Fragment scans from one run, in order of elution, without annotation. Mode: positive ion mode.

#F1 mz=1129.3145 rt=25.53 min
>40%: 149.045 / 221.084 / 225.043 / 281.051 / 285.009 / 299.061 / 341.017 / 355.070 / 359.028
10-40%: 239.095 / 282.051 / 342.018 / 356.071 / 360.028

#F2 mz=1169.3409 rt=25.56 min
>40%: 1110.396 / 1134.994 / 1152.116 / 1153.028
10-40%: 730.429 / 731.661 / 902.815 / 1082.328 / 1085.171 / 1111.130 / 1112.000
<10%: 928.015 / 984.007 / 1022.250

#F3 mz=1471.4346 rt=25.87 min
>40%: 1411.419 / 1413.723 / 1420.957 / 1421.830 / 1422.554 / 1453.384
10-40%: 759.517 / 1128.739 / 1137.020 / 1271.719 / 1357.406 / 1383.585 / 1385.870 / 1423.398

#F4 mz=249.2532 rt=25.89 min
>40%: 132.170
10-40%: 118.144 / 231.181
<10%: 123.108 / 161.184 / 187.196 / 189.237 / 191.214 / 205.216 / 207.143 / 213.245 / 221.152

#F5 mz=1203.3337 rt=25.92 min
>40%: 355.072 / 429.111 / 430.118 / 503.129
10-40%: 281.055 / 282.111 / 325.036 / 341.059 / 341.977 / 356.092 / 504.111 / 1184.719 / 1186.365
<10%: 359.070

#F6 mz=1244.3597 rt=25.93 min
>40%: 1209.145 / 1227.311
10-40%: 896.592 / 912.115 / 947.063 / 969.547 / 985.848 / 1071.270 / 1087.804 / 1088.705 / 1127.855 / 1160.717 / 1215.273 / 1228.113

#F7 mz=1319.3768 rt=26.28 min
>40%: 1259.757 / 1301.414
10-40%: 690.380 / 822.240 / 828.881 / 985.524 / 993.296 / 1035.284 / 1063.279 / 1266.146 / 1267.031 / 1268.134 / 1289.845 / 1302.174

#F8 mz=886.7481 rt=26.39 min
>40%: 575.616 / 869.915
10-40%: 851.850 / 869.243
<10%: 277.225 / 573.657 / 576.283 / 577.671 / 589.627 / 601.630 / 603.667 / 613.590 / 615.625 / 868.072

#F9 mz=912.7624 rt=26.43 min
>40%: 601.581 / 895.775
10-40%: 603.570 / 877.776
<10%: 277.205 / 595.634 / 599.589 / 602.393 / 613.538 / 615.567 / 729.710 / 851.863 / 852.887 / 894.185

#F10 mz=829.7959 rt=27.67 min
>40%: 523.472 / 570.546
<10%: 95.085 / 109.101 / 123.117 / 124.020 / 225.222 / 272.297 / 299.258 / 346.161 / 346.794 / 465.933 / 596.532 / 779.902

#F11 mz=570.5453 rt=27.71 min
>40%: 225.255 / 272.313
10-40%: 299.290 / 328.381 / 496.572
<10%: 121.085 / 135.114 / 137.158 / 149.150 / 151.153 / 514.666 / 553.581

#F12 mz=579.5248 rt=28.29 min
>40%: 265.332 / 266.314
10-40%: 267.299 / 313.370 / 314.364 / 321.355 / 322.357

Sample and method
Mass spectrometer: LTQ Velos ETD
Method: LC-MS/MS lipidomics positive mode
Run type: pooled QC
Dataset: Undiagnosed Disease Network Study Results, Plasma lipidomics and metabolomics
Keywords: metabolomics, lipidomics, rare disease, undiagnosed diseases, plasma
